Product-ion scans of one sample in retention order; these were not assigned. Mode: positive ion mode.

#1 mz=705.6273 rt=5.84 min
# strong (over 50%)
184.0733
# medium (15 to 50%)
185.0760	186.0774
# weak (up to 15%)
687.5687	703.3312	124.9996

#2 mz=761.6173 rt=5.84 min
# strong (over 50%)
703.5754
# medium (15 to 50%)
184.0737

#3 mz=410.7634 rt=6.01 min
# strong (over 50%)
319.1950
# medium (15 to 50%)
410.7614
# weak (up to 15%)
345.2043	317.1777	343.1941	86.0973

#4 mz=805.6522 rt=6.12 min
# strong (over 50%)
184.0730
# medium (15 to 50%)
746.4791	622.4893
# weak (up to 15%)
782.5687	745.4818	621.4850

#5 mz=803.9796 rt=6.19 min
# strong (over 50%)
745.4783	621.4843
# medium (15 to 50%)
184.0738
# weak (up to 15%)
782.5674	599.4972	783.5697	801.9699	146.9844

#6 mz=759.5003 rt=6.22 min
# strong (over 50%)
184.0729
# medium (15 to 50%)
185.0751	757.1517
# weak (up to 15%)
125.0000	184.9621	497.3416	184.8569	86.0979	496.3392

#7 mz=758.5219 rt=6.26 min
# strong (over 50%)
184.0727
# medium (15 to 50%)
756.1514
# weak (up to 15%)
124.9998	496.3399	185.0639	184.8576	185.1686	86.0978	502.3287	184.9654	575.5009	166.0627	478.3272

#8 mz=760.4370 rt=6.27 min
# strong (over 50%)
184.0731	185.0759
# medium (15 to 50%)
186.0775
# weak (up to 15%)
758.1498	124.9999

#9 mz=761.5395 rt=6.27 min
# strong (over 50%)
184.0732
# medium (15 to 50%)
185.0760	186.0776
# weak (up to 15%)
759.1411	187.0795	124.9997

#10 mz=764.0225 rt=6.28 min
# strong (over 50%)
623.5028	579.5340
# weak (up to 15%)
184.0712

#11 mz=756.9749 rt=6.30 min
# strong (over 50%)
184.0724
# weak (up to 15%)
732.5519	125.0012

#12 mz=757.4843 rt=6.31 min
# strong (over 50%)
184.0741
# weak (up to 15%)
185.0743

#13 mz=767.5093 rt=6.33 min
# strong (over 50%)
626.5214	758.5691	184.0727	759.5746
# medium (15 to 50%)
582.5397
# weak (up to 15%)
759.5447	185.0777	581.5402	625.5033	580.5341	580.5481

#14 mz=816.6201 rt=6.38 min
# strong (over 50%)
758.5682
# medium (15 to 50%)
184.0725

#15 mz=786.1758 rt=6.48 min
# strong (over 50%)
184.0733
# medium (15 to 50%)
185.0758
# weak (up to 15%)
186.0773	784.0803	124.9997

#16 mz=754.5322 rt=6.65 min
# strong (over 50%)
754.5396	613.5148
# weak (up to 15%)
695.5164	327.2884	571.5259

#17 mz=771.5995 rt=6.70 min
# strong (over 50%)
771.6008
# weak (up to 15%)
184.0729	760.5826	185.0762	761.5858	723.4946	186.0769	599.4962	769.1340	577.5208	504.3398

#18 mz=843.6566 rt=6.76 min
# strong (over 50%)
760.5844
# weak (up to 15%)
184.0726

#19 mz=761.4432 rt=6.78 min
# strong (over 50%)
184.0727
# medium (15 to 50%)
185.0752
# weak (up to 15%)
759.1580	124.9995

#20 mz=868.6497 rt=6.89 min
# strong (over 50%)
810.6009
# weak (up to 15%)
184.0737	808.5573

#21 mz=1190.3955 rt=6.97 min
# strong (over 50%)
808.5799	786.5977
# medium (15 to 50%)
787.6058
# weak (up to 15%)
809.5742	184.0725	809.5990	749.5062	625.5396	625.5074	811.5818	809.5495

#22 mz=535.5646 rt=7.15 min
# strong (over 50%)
265.2723	264.2690
# medium (15 to 50%)
517.5173
# weak (up to 15%)
283.2826	282.2787	253.2724	505.5162	252.2675	533.8264

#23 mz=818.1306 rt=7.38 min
# strong (over 50%)
818.1294
# medium (15 to 50%)
759.5319
# weak (up to 15%)
789.6017	788.5939	184.0733	635.5416	758.5273	789.6347	602.5829	758.4865	584.5876	760.5801	677.5447	628.6215	816.0220	629.6017	759.5863	758.6005	516.8510	791.5908	789.1188	635.5198

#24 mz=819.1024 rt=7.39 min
# strong (over 50%)
605.5527	759.5027	504.3424	760.5327	506.3591	676.9631
# medium (15 to 50%)
790.5343	789.5807	760.5723	759.5545	802.6210	760.5092	666.3000	184.0754	677.4767	604.5777	789.6091	614.5457	790.5964
# weak (up to 15%)
610.5669	636.5573	635.5477

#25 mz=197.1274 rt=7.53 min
# strong (over 50%)
197.1246	113.0327
# medium (15 to 50%)
155.0822	114.9481	81.0768	141.0915	155.9693
# weak (up to 15%)
155.9842	155.0413	113.0682	85.0685	179.0612	95.0909	151.0793	113.0532	68.0556

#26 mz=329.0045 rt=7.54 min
# strong (over 50%)
98.9860	329.0062
# medium (15 to 50%)
252.9931	174.9940	251.0040	176.9886
# weak (up to 15%)
80.9745	176.9987

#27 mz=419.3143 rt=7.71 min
# strong (over 50%)
419.3094	149.0268
# medium (15 to 50%)
384.3176	275.1602
# weak (up to 15%)
71.0885	127.1496	85.1070	167.0261

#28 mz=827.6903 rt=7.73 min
# strong (over 50%)
827.6854
# weak (up to 15%)
809.6694	184.0736	647.6129	629.6091	768.5590	264.2680	646.6115	185.0776	819.7028	198.0935

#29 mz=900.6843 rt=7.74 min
# strong (over 50%)
900.6859
# weak (up to 15%)
813.6879	184.0726	897.7722	840.6064	829.7073	602.3636	86.0985	198.0893	897.7142

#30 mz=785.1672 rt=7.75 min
# strong (over 50%)
184.0732
# medium (15 to 50%)
767.6373
# weak (up to 15%)
587.5756	185.0758	184.0963	605.5756	604.5896	783.1424	766.6488	726.5270	264.2742	186.1193

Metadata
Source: Homo sapiens
Study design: Obese subfertile women underwent a very low energy diet with liquid meal replacement or standard dietary counseling and education. Plasma was profiled before and after the intervention to assess metabolic effects of weight reduction.
Material: plasma
Title: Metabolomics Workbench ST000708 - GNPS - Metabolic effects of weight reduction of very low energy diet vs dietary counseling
